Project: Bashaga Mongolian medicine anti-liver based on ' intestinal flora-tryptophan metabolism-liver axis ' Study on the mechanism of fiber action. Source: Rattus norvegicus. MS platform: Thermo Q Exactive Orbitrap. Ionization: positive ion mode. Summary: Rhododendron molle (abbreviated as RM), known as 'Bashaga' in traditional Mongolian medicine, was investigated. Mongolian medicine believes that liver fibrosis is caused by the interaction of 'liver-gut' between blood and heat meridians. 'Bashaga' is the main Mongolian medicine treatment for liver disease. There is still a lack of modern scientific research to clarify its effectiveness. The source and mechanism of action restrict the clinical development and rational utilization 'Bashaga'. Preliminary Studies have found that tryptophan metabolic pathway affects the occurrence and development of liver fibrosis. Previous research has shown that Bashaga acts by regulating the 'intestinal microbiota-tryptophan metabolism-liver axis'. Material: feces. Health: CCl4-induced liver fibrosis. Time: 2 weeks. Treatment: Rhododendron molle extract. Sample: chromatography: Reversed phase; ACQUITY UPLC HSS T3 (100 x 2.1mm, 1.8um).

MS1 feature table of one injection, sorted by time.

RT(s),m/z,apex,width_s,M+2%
557,524.371,1.4e6,9,-
557,600.432,1.3e6,9,-
557,498.145,7.6e5,15,-
557,560.379,7.5e5,9,-
557,307.227,6.3e5,15,-
557,382.355,5.6e5,62,-
557,211.140,4.3e5,19,-
557,111.117,2.7e5,13,-
557,484.275,2.2e5,111,-
559,345.237,2.6e6,9,-
559,167.143,2.5e6,9,-
559,171.138,2.4e6,9,-
559,466.306,2.4e6,9,-
559,118.065,2.3e6,15,-
559,139.112,2.1e6,9,-
559,157.122,2.1e6,9,-
559,396.204,1.9e6,17,-
559,467.313,1.9e6,9,-
559,639.486,1.7e6,6,-
559,125.096,1.4e6,9,-
559,241.216,1.4e6,9,-
559,143.107,1.4e6,9,-
559,427.321,1.3e6,9,-
559,223.206,1.2e6,9,-
559,415.357,1.2e6,32,-
559,541.334,1.1e6,11,-
559,129.091,9.6e5,9,-
559,481.293,7.9e5,11,-
559,437.221,7.5e5,15,-
559,199.206,7.3e5,6,-
559,111.081,6.3e5,19,-
559,165.164,6.0e5,13,-
559,115.076,5.6e5,17,-
559,327.251,5.5e5,13,-
559,151.148,4.6e5,11,-
559,349.273,4.4e5,15,-
559,395.223,3.8e5,19,-
559,460.310,3.6e5,13,-
559,586.417,3.6e5,9,-
559,404.249,2.9e5,21,-
559,349.235,2.8e5,13,-
559,132.081,2.5e5,15,-
559,470.275,2.2e5,13,-
561,485.360,2.2e6,11,-
561,697.522,1.3e6,6,-
561,473.363,9.3e5,13,-
561,412.415,8.7e5,11,-
561,374.727,8.2e5,58,-
561,285.242,5.8e5,24,-
561,769.425,4.2e5,17,-
561,491.373,3.8e5,84,-
561,827.465,2.5e5,24,-
561,343.295,2.4e5,11,-
561,201.234,2.2e5,21,-
561,302.305,2.2e5,80,-
561,475.341,2.0e5,24,-
561,513.319,1.7e5,9,-
563,443.352,1.8e6,9,-
563,556.405,1.8e6,11,-
563,189.164,1.8e6,11,-
563,203.143,1.3e6,11,-
563,457.292,8.5e5,9,-
563,405.299,8.2e5,13,-
563,531.366,8.2e5,15,-
563,457.330,7.8e5,13,-
563,177.127,6.7e5,11,-
563,173.133,6.1e5,11,-
563,381.315,4.4e5,19,-
563,435.347,4.2e5,9,-
563,833.479,4.1e5,21,-
563,174.957,3.1e5,43,-
563,386.350,1.8e5,26,-
565,512.379,2.5e6,11,-
565,245.190,2.2e6,9,-
565,347.294,1.9e6,11,-
565,203.180,1.7e6,11,-
565,313.252,1.7e6,9,-
565,331.263,1.5e6,9,-
565,219.174,1.5e6,9,-
565,371.240,1.3e6,30,-
565,175.148,1.3e6,11,-
565,217.195,1.2e6,9,-
565,259.206,1.2e6,9,-
565,327.268,1.1e6,6,-
565,375.289,9.5e5,13,-
565,231.174,9.4e5,11,-
565,510.451,9.0e5,6,-
565,215.179,8.0e5,9,-
565,468.383,7.6e5,6,-
565,133.101,7.2e5,13,-
565,147.117,6.9e5,11,-
565,501.356,6.8e5,15,-
565,515.371,6.4e5,26,-
565,159.117,6.0e5,11,-
565,551.395,5.9e5,9,-
565,233.190,5.7e5,9,-
565,338.269,5.7e5,9,-
565,517.334,5.6e5,9,-
565,145.101,5.3e5,13,-
565,201.164,5.1e5,28,-
565,345.279,4.8e5,13,-
565,465.298,4.3e5,21,-
565,515.334,4.1e5,26,-
565,263.201,3.8e5,9,-
565,359.703,3.7e5,17,-
565,119.086,3.6e5,36,-
565,693.491,3.4e5,11,-
565,453.335,3.1e5,9,-
565,630.478,3.0e5,36,-
565,110.522,3.0e5,56,-
565,631.358,2.7e5,32,-
565,167.013,2.7e5,19,-
565,863.525,2.7e5,38,-
565,590.513,2.5e5,11,-
565,215.983,2.0e5,15,-
565,253.097,1.9e5,11,-
565,471.308,1.8e5,13,-
567,607.454,2.0e6,9,-
567,499.376,1.1e6,19,-
567,529.382,8.1e5,9,-
567,295.263,5.5e5,26,-
567,413.378,5.1e5,21,-
567,328.284,3.7e5,11,-
567,425.305,2.6e5,60,-
567,514.358,2.4e5,17,-
567,541.811,2.2e5,26,-
570,144.982,2.3e6,136,-
570,365.269,2.2e6,6,-
570,507.369,1.2e6,11,-
570,509.847,4.0e5,11,-
570,519.405,3.0e5,43,-
572,468.353,2.6e6,9,-
572,297.279,6.6e5,34,-
572,359.202,5.9e5,19,-
572,473.308,5.6e5,15,-
572,314.269,3.5e5,9,-
572,413.268,2.6e5,15,-
574,697.522,1.0e6,11,-
574,310.274,9.9e5,11,-
574,485.858,9.0e5,9,-
574,487.833,6.1e5,11,-
574,593.331,4.5e5,11,-
574,396.420,3.1e5,11,-
574,473.326,2.8e5,36,-
574,404.249,2.4e5,28,-
576,359.294,2.5e6,9,-
576,463.342,1.9e6,11,-
576,429.373,1.0e6,36,-
576,478.362,9.7e5,11,-
576,429.282,9.1e5,9,-
576,433.367,8.9e5,9,-
576,465.821,8.2e5,11,-
576,339.268,7.5e5,9,-
576,309.279,6.6e5,6,-
576,454.830,4.5e5,9,-
576,317.247,2.4e5,32,-
578,343.222,2.0e6,9,-
578,432.267,1.9e6,49,-
578,453.336,1.8e6,6,-
578,441.330,1.7e6,9,-
578,546.353,1.4e6,11,-
578,235.242,1.4e6,11,-
578,394.204,1.3e6,13,-
578,179.143,1.1e6,13,-
578,165.127,1.1e6,13,-
578,193.159,1.0e6,11,-
578,443.807,1.0e6,9,-
578,161.132,9.3e5,9,-
578,111.117,9.1e5,9,-
578,147.117,9.0e5,9,-
578,457.367,9.0e5,15,-
578,123.117,8.5e5,13,-
578,864.624,8.3e5,9,-
578,125.133,7.7e5,9,-
578,437.231,7.4e5,6,-
578,211.169,7.0e5,9,-
578,432.817,6.7e5,11,-
578,471.346,6.5e5,15,-
578,151.112,5.3e5,11,-
578,456.380,4.6e5,11,-
578,179.180,4.2e5,11,-
578,327.289,2.9e5,15,-
578,418.771,1.9e5,24,-
580,411.326,1.6e6,21,-
580,291.232,1.0e6,21,-
580,273.257,2.1e5,23,-
582,380.301,2.3e6,8,-
582,344.316,2.2e6,8,-
582,273.221,2.2e6,19,-
582,820.598,1.4e6,13,-
582,439.357,1.2e6,21,-
582,385.256,9.4e5,11,-
582,255.211,8.9e5,23,-
582,417.336,8.9e5,11,-
582,421.794,7.4e5,15,-
582,255.084,4.9e5,6,-
582,326.305,3.8e5,13,-
582,825.553,3.0e5,13,-
582,311.185,2.3e5,39,-
582,411.310,2.2e5,24,-
